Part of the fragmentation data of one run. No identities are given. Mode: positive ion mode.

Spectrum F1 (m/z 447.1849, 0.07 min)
83.050, 111 | 99.045, 58 | 103.040, 143 | 111.046, 300 | 113.061, 42 | 125.024, 81 | 129.056, 144 | 147.066, 29
155.072, 1000 | 156.075, 58 | 169.052, 139 | 171.066, 27 | 173.080, 309 | 174.086, 31 | 213.902, 26 | 215.095, 165
217.107, 189 | 218.115, 24 | 231.090, 112 | 248.197, 29 | 275.116, 46 | 392.243, 29 | 403.166, 54 | 447.186, 390

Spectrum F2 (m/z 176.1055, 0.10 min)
82.053, 581 | 83.056, 33 | 83.061, 45 | 86.024, 27 | 87.044, 29 | 88.022, 26 | 93.045, 67 | 94.053, 132
95.061, 250 | 96.069, 35 | 108.068, 133 | 114.091, 39 | 120.056, 92 | 121.076, 20 | 131.060, 25 | 132.044, 18
134.048, 46 | 134.071, 348 | 135.079, 742 | 136.083, 61 | 148.087, 30 | 149.071, 70 | 149.095, 38 | 150.055, 66
153.089, 62 | 159.055, 51 | 161.082, 127 | 176.105, 1000

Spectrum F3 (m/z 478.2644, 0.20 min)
86.974, 20 | 111.045, 48 | 139.927, 18 | 155.072, 660 | 156.075, 79 | 173.081, 161 | 213.872, 21 | 217.107, 144
345.156, 23 | 389.187, 114 | 415.974, 20 | 433.207, 1000 | 434.210, 366 | 478.264, 613

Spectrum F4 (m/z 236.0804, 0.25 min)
83.050, 22 | 83.087, 20 | 89.061, 20 | 90.978, 46 | 101.061, 49 | 111.045, 76 | 124.047, 23 | 155.070, 422
156.075, 34 | 159.034, 23 | 163.028, 188 | 169.933, 199 | 173.081, 94 | 181.041, 69 | 181.064, 24 | 183.912, 181
185.931, 60 | 193.100, 81 | 201.922, 201 | 203.938, 258 | 213.922, 1000 | 214.085, 141 | 214.926, 75 | 217.109, 52
219.934, 80 | 229.077, 51 | 231.933, 156 | 236.080, 473

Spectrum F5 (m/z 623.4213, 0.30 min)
112.896, 15 | 114.091, 174 | 115.095, 12 | 158.117, 609 | 159.121, 55 | 212.851, 43 | 214.849, 10 | 289.212, 1000
290.215, 170 | 291.217, 12

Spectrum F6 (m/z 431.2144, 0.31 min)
83.050, 46 | 83.086, 14 | 101.060, 15 | 111.044, 110 | 112.896, 19 | 113.060, 15 | 114.091, 17 | 127.075, 37
129.055, 48 | 155.070, 1000 | 158.117, 38 | 173.081, 216 | 176.128, 140 | 177.131, 15 | 199.096, 22 | 202.143, 61
212.852, 29 | 217.107, 181 | 261.133, 30 | 345.154, 25 | 389.180, 126

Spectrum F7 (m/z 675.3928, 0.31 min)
112.896, 547 | 114.092, 277 | 114.893, 246 | 122.925, 84 | 158.117, 748 | 159.123, 56 | 174.114, 36 | 176.128, 173
196.877, 139 | 202.146, 70 | 212.852, 780 | 214.850, 192 | 234.837, 67 | 250.812, 82 | 255.898, 59 | 264.848, 44
289.181, 54 | 289.212, 1000 | 290.215, 195 | 292.798, 50 | 308.771, 56 | 336.786, 53 | 352.756, 123 | 368.735, 65
370.772, 72 | 386.746, 59 | 510.680, 50 | 528.690, 59

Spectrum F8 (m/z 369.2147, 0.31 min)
107.026, 17 | 114.091, 139 | 132.102, 31 | 158.117, 309 | 159.121, 23 | 176.128, 772 | 177.131, 64 | 194.094, 114
195.097, 13 | 196.091, 27 | 196.877, 37 | 202.143, 246 | 203.147, 25 | 212.851, 188 | 214.850, 11 | 238.120, 1000
239.123, 136 | 240.117, 247 | 250.807, 26 | 289.211, 266 | 290.215, 39 | 333.237, 10 | 369.214, 168

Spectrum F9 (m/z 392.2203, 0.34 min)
86.006, 15 | 112.896, 23 | 114.091, 108 | 132.102, 15 | 139.914, 15 | 149.023, 62 | 150.027, 11 | 158.117, 260
159.121, 26 | 176.128, 1000 | 177.131, 96 | 196.877, 23 | 202.143, 274 | 203.147, 35 | 212.852, 62 | 214.850, 20
217.100, 62 | 255.894, 26 | 261.126, 230 | 262.129, 35 | 289.212, 123 | 290.215, 24 | 392.221, 85

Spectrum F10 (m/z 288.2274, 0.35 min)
114.091, 479 | 115.095, 14 | 158.117, 1000 | 159.121, 45

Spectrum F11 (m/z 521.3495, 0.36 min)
100.076, 24 | 112.076, 34 | 112.896, 14 | 114.091, 474 | 115.095, 32 | 158.117, 459 | 159.121, 21 | 174.112, 14
196.878, 14 | 212.852, 173 | 214.850, 47 | 243.169, 11 | 261.180, 1000 | 262.184, 157 | 263.185, 11 | 289.212, 403
330.773, 25 | 348.780, 12

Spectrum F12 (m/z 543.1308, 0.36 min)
112.896, 38 | 114.091, 84 | 158.117, 211 | 174.896, 156 | 176.128, 295 | 196.878, 60 | 201.934, 46 | 201.967, 29
202.144, 77 | 212.822, 34 | 212.852, 1000 | 214.850, 69 | 238.124, 25 | 289.212, 243 | 292.818, 70 | 310.828, 128
314.805, 26 | 330.774, 119 | 348.781, 104 | 352.755, 126 | 354.760, 34 | 370.765, 66 | 372.766, 25 | 410.742, 26
428.742, 126 | 446.752, 78 | 488.692, 35 | 543.131, 464

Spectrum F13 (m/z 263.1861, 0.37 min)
84.081, 13 | 100.076, 53 | 101.079, 34 | 112.076, 58 | 112.896, 15 | 113.079, 48 | 114.091, 1000 | 115.095, 821
116.071, 64 | 116.097, 72 | 132.102, 42 | 158.117, 292 | 159.121, 472 | 160.123, 78 | 174.112, 14 | 175.116, 22
244.173, 27 | 263.185, 348

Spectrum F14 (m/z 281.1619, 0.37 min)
112.896, 20 | 114.091, 566 | 114.893, 10 | 115.095, 35 | 158.117, 153 | 159.121, 13 | 219.076, 15 | 245.185, 1000
246.189, 141

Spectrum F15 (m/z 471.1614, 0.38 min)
114.091, 49 | 158.117, 88 | 159.123, 14 | 172.954, 15 | 176.128, 77 | 177.134, 14 | 196.880, 22 | 198.878, 13
202.147, 17 | 212.853, 71 | 214.853, 39 | 238.124, 25 | 240.121, 17 | 289.212, 106 | 290.216, 29 | 316.802, 13
322.975, 16 | 334.806, 5 | 336.952, 5 | 340.986, 6 | 369.221, 17 | 371.217, 5 | 381.115, 15 | 471.162, 1000

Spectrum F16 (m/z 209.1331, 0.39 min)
83.050, 68 | 89.060, 52 | 101.060, 69 | 103.076, 62 | 111.044, 92 | 114.092, 667 | 129.056, 86 | 147.093, 46
149.071, 220 | 154.944, 41 | 155.070, 144 | 158.118, 164 | 160.063, 69 | 166.110, 77 | 167.118, 87 | 172.952, 184
173.081, 414 | 175.051, 68 | 175.086, 639 | 182.990, 81 | 187.919, 41 | 190.963, 118 | 192.076, 444 | 192.116, 41
193.097, 1000 | 194.100, 65 | 201.004, 76 | 209.132, 50

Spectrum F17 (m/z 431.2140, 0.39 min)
83.050, 37 | 101.060, 13 | 111.044, 79 | 114.092, 77 | 127.075, 27 | 129.055, 22 | 132.102, 14 | 155.070, 616
158.117, 218 | 159.121, 21 | 173.081, 139 | 174.896, 15 | 176.128, 1000 | 177.131, 101 | 196.880, 18 | 202.144, 406
203.147, 52 | 217.107, 109 | 220.154, 53 | 252.918, 17 | 261.133, 15 | 270.928, 18 | 289.212, 160 | 290.215, 33
300.119, 73 | 351.249, 21 | 389.180, 67 | 431.211, 182

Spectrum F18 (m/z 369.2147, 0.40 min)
100.076, 14 | 107.026, 15 | 114.092, 147 | 132.102, 25 | 153.107, 20 | 158.117, 275 | 159.121, 24 | 174.896, 16
176.128, 772 | 177.131, 67 | 194.094, 94 | 196.091, 19 | 196.878, 20 | 202.144, 235 | 203.147, 26 | 212.853, 20
238.120, 1000 | 239.123, 131 | 240.117, 228 | 245.186, 15 | 272.904, 11 | 289.212, 288 | 290.216, 49 | 290.871, 10
308.876, 14 | 333.238, 11 | 369.215, 208

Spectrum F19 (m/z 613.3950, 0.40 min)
114.092, 242 | 130.050, 31 | 131.045, 16 | 158.117, 785 | 159.121, 61 | 174.896, 27 | 177.033, 67 | 211.020, 22
212.842, 21 | 231.043, 113 | 235.020, 27 | 288.064, 15 | 289.212, 1000 | 290.215, 179 | 355.074, 75 | 396.957, 19
484.113, 14

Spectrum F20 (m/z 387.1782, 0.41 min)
83.050, 21 | 111.044, 37 | 114.092, 260 | 115.095, 16 | 127.075, 11 | 129.055, 17 | 155.070, 259 | 158.117, 827
159.121, 72 | 167.123, 14 | 169.035, 12 | 173.081, 86 | 186.917, 17 | 196.868, 15 | 217.107, 49 | 245.186, 15
261.133, 13 | 289.212, 1000 | 290.215, 195 | 291.216, 12 | 345.154, 16

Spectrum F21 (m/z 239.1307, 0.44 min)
84.081, 11 | 85.076, 19 | 89.060, 12 | 110.072, 15 | 113.107, 379 | 114.092, 140 | 114.115, 408 | 115.119, 25
125.015, 210 | 126.019, 15 | 126.128, 14 | 127.012, 41 | 136.076, 14 | 149.071, 18 | 158.117, 82 | 171.922, 15
172.952, 23 | 188.924, 22 | 190.963, 11 | 193.097, 66 | 193.930, 14 | 203.912, 12 | 211.940, 18 | 215.911, 15
219.076, 18 | 233.922, 14 | 236.103, 19 | 239.131, 1000

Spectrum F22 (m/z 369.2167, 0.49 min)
100.077, 16 | 114.092, 255 | 115.096, 17 | 125.016, 17 | 132.103, 20 | 138.145, 12 | 153.098, 16 | 153.109, 86
158.117, 465 | 159.123, 18 | 176.128, 736 | 177.133, 64 | 194.097, 104 | 196.094, 22 | 202.144, 254 | 203.150, 29
238.120, 1000 | 239.123, 131 | 240.121, 190 | 289.212, 258 | 290.218, 27 | 290.876, 23 | 290.916, 14 | 356.870, 14
369.215, 249

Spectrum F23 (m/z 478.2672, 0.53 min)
114.092, 679 | 152.058, 87 | 155.071, 214 | 158.106, 127 | 158.120, 1000 | 173.082, 80 | 195.123, 71 | 195.144, 58
214.939, 59 | 219.079, 76 | 236.104, 696 | 237.904, 80 | 289.217, 281 | 359.011, 308 | 381.109, 70

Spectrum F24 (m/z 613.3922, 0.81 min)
114.092, 243 | 115.115, 12 | 158.117, 765 | 159.121, 83 | 177.033, 13 | 195.102, 13 | 289.181, 49 | 289.212, 1000
290.215, 160 | 479.934, 13

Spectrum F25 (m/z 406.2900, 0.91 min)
114.092, 316 | 115.096, 16 | 129.092, 14 | 155.070, 96 | 158.117, 764 | 159.123, 62 | 173.083, 43 | 181.898, 10
200.958, 11 | 217.109, 16 | 270.320, 10 | 289.181, 60 | 289.212, 1000 | 290.215, 181 | 295.793, 10 | 389.178, 96
390.186, 22

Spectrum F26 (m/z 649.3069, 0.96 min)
93.075, 46 | 111.045, 87 | 138.143, 48 | 155.072, 1000 | 173.083, 264 | 205.788, 49 | 217.110, 281 | 531.719, 62
581.863, 56 | 649.312, 86

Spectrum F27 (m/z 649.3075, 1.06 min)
111.046, 69 | 155.072, 1000 | 173.083, 219 | 173.128, 51 | 217.110, 393 | 225.986, 54 | 649.312, 182

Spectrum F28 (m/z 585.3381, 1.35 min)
114.091, 385 | 115.096, 21 | 123.092, 131 | 149.072, 24 | 158.117, 1000 | 159.123, 99 | 174.843, 21 | 193.100, 189
219.056, 39 | 219.080, 394 | 220.082, 34 | 232.031, 22 | 245.189, 34 | 322.007, 19 | 341.160, 427 | 342.166, 64
370.127, 21 | 385.465, 21 | 462.001, 21 | 585.340, 293

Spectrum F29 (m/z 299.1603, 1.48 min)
87.045, 29 | 89.060, 1000 | 107.072, 133 | 114.092, 51 | 123.092, 82 | 133.086, 550 | 134.091, 11 | 149.071, 105
149.109, 10 | 151.098, 11 | 175.089, 167 | 177.112, 184 | 185.167, 24 | 192.080, 30 | 193.100, 627 | 194.101, 90
195.125, 23 | 211.110, 23 | 237.123, 123 | 238.130, 14 | 239.152, 37 | 255.139, 12 | 283.147, 27 | 283.175, 477
284.183, 30 | 299.161, 72

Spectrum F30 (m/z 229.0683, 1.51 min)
84.960, 199 | 86.061, 23 | 102.971, 29 | 110.073, 98 | 112.113, 21 | 114.092, 191 | 116.108, 35 | 155.072, 33
158.119, 39 | 192.911, 204 | 197.042, 1000 | 198.048, 107 | 203.025, 26 | 210.924, 197 | 218.932, 82 | 229.068, 491

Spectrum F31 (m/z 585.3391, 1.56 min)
114.092, 356 | 123.092, 128 | 149.028, 15 | 149.072, 29 | 158.117, 1000 | 159.123, 79 | 179.952, 13 | 193.100, 161
219.076, 371 | 220.082, 30 | 245.190, 64 | 278.166, 14 | 341.160, 429 | 342.164, 130 | 408.838, 18 | 420.098, 15
420.162, 19 | 585.339, 326

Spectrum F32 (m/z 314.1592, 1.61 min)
81.071, 11 | 87.044, 14 | 89.060, 35 | 102.092, 222 | 103.039, 36 | 106.065, 39 | 108.068, 41 | 114.092, 52
115.041, 11 | 122.085, 10 | 123.092, 1000 | 123.118, 46 | 124.095, 79 | 128.109, 12 | 131.072, 11 | 133.088, 13
149.071, 261 | 150.074, 25 | 158.118, 13 | 166.097, 69 | 167.120, 13 | 192.076, 25 | 271.155, 47 | 297.161, 10
314.161, 53

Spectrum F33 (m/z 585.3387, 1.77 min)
84.082, 13 | 114.092, 350 | 115.096, 10 | 123.092, 100 | 149.073, 72 | 158.117, 1000 | 159.121, 102 | 175.089, 13
184.171, 17 | 193.100, 175 | 202.109, 10 | 219.076, 309 | 220.083, 18 | 245.190, 60 | 302.150, 13 | 305.115, 44
305.147, 741 | 306.154, 13 | 341.123, 16 | 341.161, 436 | 342.163, 93 | 585.338, 264

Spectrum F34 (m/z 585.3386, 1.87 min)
114.092, 387 | 115.095, 31 | 123.092, 106 | 149.071, 83 | 149.107, 12 | 158.117, 1000 | 159.121, 84 | 175.087, 13
193.097, 225 | 194.100, 31 | 219.076, 311 | 220.079, 44 | 245.186, 57 | 246.189, 12 | 297.134, 13 | 305.146, 64
331.135, 10 | 341.160, 411 | 342.163, 92 | 585.339, 259

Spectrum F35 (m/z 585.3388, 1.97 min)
84.081, 13 | 102.092, 42 | 114.092, 355 | 115.095, 24 | 123.092, 95 | 149.071, 75 | 158.117, 1000 | 159.121, 93
193.097, 190 | 194.101, 26 | 202.107, 18 | 219.076, 297 | 220.079, 41 | 245.185, 73 | 246.188, 15 | 341.160, 406
342.163, 106 | 585.337, 331

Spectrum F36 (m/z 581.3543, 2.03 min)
83.086, 20 | 114.092, 354 | 115.095, 13 | 158.117, 1000 | 159.121, 85 | 175.050, 33 | 193.061, 86 | 193.096, 59
219.076, 53 | 237.087, 632 | 238.090, 86 | 245.186, 94 | 246.189, 18 | 319.164, 48 | 320.169, 20 | 337.176, 55
581.354, 447

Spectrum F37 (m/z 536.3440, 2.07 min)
114.092, 349 | 115.095, 21 | 158.117, 1000 | 159.121, 92 | 175.050, 25 | 219.076, 939 | 220.079, 136 | 245.186, 65
292.165, 410 | 293.168, 75 | 379.231, 11 | 463.256, 28 | 536.344, 346

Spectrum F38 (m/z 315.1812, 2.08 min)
89.060, 556 | 90.064, 43 | 103.076, 803 | 104.079, 86 | 106.065, 43 | 108.068, 50 | 114.092, 22 | 122.084, 55
123.092, 1000 | 124.095, 104 | 133.086, 342 | 134.090, 43 | 147.101, 207 | 148.105, 33 | 149.071, 89 | 149.107, 50
150.074, 19 | 167.118, 277 | 168.121, 30 | 175.086, 88 | 177.112, 87 | 193.097, 223 | 194.101, 30 | 253.164, 24
297.190, 302 | 298.194, 93 | 299.195, 20 | 315.181, 98

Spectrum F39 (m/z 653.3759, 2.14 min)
111.044, 24 | 114.092, 373 | 115.095, 21 | 147.091, 15 | 155.070, 71 | 158.117, 1000 | 159.121, 75 | 173.081, 43
175.086, 316 | 176.090, 32 | 193.097, 54 | 217.107, 21 | 219.113, 24 | 303.134, 21 | 409.196, 56 | 410.201, 20
653.375, 307

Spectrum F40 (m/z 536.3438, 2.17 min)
114.092, 351 | 115.096, 26 | 158.117, 1000 | 159.121, 100 | 175.052, 12 | 219.046, 36 | 219.076, 941 | 220.080, 128
245.185, 72 | 246.192, 10 | 292.136, 24 | 292.165, 447 | 293.168, 69 | 463.265, 32 | 464.265, 11 | 536.343, 374

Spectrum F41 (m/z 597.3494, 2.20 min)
102.093, 35 | 114.091, 381 | 115.096, 21 | 123.093, 12 | 158.117, 1000 | 159.121, 84 | 175.052, 29 | 193.061, 57
193.099, 37 | 216.126, 30 | 219.076, 289 | 220.083, 32 | 237.087, 214 | 238.093, 27 | 245.186, 96 | 277.118, 78
278.124, 23 | 353.170, 242 | 354.175, 50 | 597.349, 378

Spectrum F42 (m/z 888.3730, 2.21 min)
86.097, 156 | 87.057, 39 | 115.052, 39 | 133.061, 92 | 136.076, 769 | 137.081, 55 | 157.061, 89 | 167.047, 39
174.087, 64 | 185.056, 133 | 202.082, 1000 | 203.085, 94 | 231.065, 47 | 233.096, 62 | 248.092, 89 | 249.164, 164
277.154, 82 | 279.102, 55 | 320.130, 117 | 337.156, 48 | 365.145, 562 | 366.148, 109 | 411.151, 86 | 433.216, 47
450.242, 40 | 461.213, 45 | 478.228, 148 | 641.292, 62

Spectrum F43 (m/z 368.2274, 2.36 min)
83.050, 17 | 84.082, 15 | 89.061, 18 | 108.082, 45 | 111.046, 94 | 114.092, 341 | 115.096, 19 | 123.092, 166
129.056, 48 | 149.073, 47 | 151.086, 338 | 152.090, 77 | 155.070, 187 | 158.117, 198 | 173.081, 280 | 174.086, 42
199.100, 51 | 217.107, 1000 | 218.110, 151 | 219.079, 20 | 239.088, 322 | 258.970, 18 | 259.078, 17 | 261.134, 113
289.041, 33 | 323.169, 73 | 347.128, 64 | 348.136, 53

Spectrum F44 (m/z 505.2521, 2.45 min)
89.061, 13 | 114.093, 11 | 123.092, 33 | 145.073, 38 | 158.120, 30 | 189.066, 13 | 211.147, 10 | 239.089, 1000
240.092, 129 | 241.095, 11 | 288.173, 16 | 289.122, 12 | 289.152, 251 | 290.155, 46 | 291.036, 23 | 309.040, 59

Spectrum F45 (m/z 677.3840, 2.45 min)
83.050, 18 | 84.081, 17 | 111.044, 33 | 114.092, 396 | 115.095, 27 | 155.070, 302 | 156.074, 27 | 158.117, 1000
159.121, 87 | 173.081, 83 | 217.107, 48 | 389.181, 23 | 433.206, 101 | 434.208, 25 | 677.384, 334

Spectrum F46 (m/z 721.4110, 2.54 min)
83.050, 12 | 84.081, 10 | 111.044, 39 | 114.091, 385 | 115.095, 26 | 155.070, 284 | 156.073, 22 | 158.117, 1000
159.121, 87 | 173.081, 81 | 217.107, 55 | 261.133, 18 | 389.180, 28 | 433.207, 14 | 477.232, 40 | 478.234, 10
721.410, 282

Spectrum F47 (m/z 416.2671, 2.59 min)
89.061, 57 | 95.017, 52 | 100.076, 49 | 103.076, 1000 | 104.079, 67 | 109.033, 78 | 114.093, 41 | 121.033, 41
123.092, 142 | 133.088, 36 | 135.047, 269 | 147.047, 169 | 147.101, 499 | 148.105, 44 | 149.071, 110 | 155.070, 62
167.118, 39 | 173.083, 40 | 179.076, 79 | 191.074, 51 | 193.100, 32 | 223.103, 40 | 235.100, 75 | 297.134, 69
298.142, 36 | 353.198, 108 | 370.223, 93 | 371.224, 88

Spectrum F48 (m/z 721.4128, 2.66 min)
86.097, 17 | 87.056, 11 | 111.045, 26 | 114.091, 358 | 115.096, 14 | 133.062, 19 | 136.076, 115 | 155.070, 260
156.076, 13 | 158.117, 1000 | 159.123, 53 | 173.070, 10 | 173.081, 68 | 217.109, 23 | 230.078, 13 | 231.064, 10
248.090, 21 | 364.086, 11 | 432.472, 13 | 432.934, 12 | 477.243, 19 | 481.942, 11 | 549.777, 11 | 565.744, 11
675.016, 10 | 721.409, 302

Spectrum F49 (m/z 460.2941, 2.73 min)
89.061, 45 | 95.017, 64 | 103.076, 1000 | 104.079, 62 | 108.069, 17 | 109.033, 44 | 114.092, 201 | 121.033, 41
123.092, 658 | 133.087, 28 | 135.047, 113 | 147.047, 197 | 147.101, 382 | 149.071, 182 | 158.120, 29 | 165.059, 31
166.100, 33 | 179.076, 123 | 191.076, 125 | 192.079, 44 | 235.099, 76 | 271.155, 110 | 297.135, 68 | 314.161, 77
397.232, 46 | 415.242, 31 | 419.222, 20 | 460.299, 54

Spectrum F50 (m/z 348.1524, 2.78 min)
89.060, 50 | 111.044, 29 | 114.091, 35 | 123.092, 23 | 129.054, 13 | 133.086, 16 | 147.050, 9 | 149.070, 11
155.070, 38 | 157.084, 31 | 158.117, 13 | 173.081, 45 | 175.045, 58 | 181.085, 8 | 188.079, 217 | 189.082, 16
193.097, 12 | 201.122, 12 | 214.058, 29 | 217.107, 88 | 219.076, 11 | 227.091, 11 | 232.069, 445 | 233.072, 59
303.095, 10 | 331.126, 34 | 333.154, 40 | 348.153, 1000

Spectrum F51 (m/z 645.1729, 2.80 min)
84.960, 33 | 100.991, 30 | 114.091, 43 | 119.002, 73 | 137.012, 40 | 145.017, 65 | 155.070, 42 | 158.117, 124
163.027, 731 | 164.031, 30 | 181.038, 197 | 182.042, 10 | 191.022, 977 | 192.026, 64 | 209.033, 186 | 210.036, 13
365.065, 1000 | 366.068, 169 | 367.068, 19 | 383.075, 192 | 384.079, 37 | 403.195, 11

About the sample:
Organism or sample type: Homo sapiens
Acquired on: Q Exactive
Preparation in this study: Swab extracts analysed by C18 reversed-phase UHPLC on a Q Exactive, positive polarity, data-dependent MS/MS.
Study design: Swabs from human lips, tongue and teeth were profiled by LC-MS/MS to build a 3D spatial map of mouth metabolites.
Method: C18 RP-UHPLC, Q Exactive, positive mode
Material: mouth swab
Data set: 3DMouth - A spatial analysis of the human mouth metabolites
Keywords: Human, Swab, Mouth, Teeth
MassIVE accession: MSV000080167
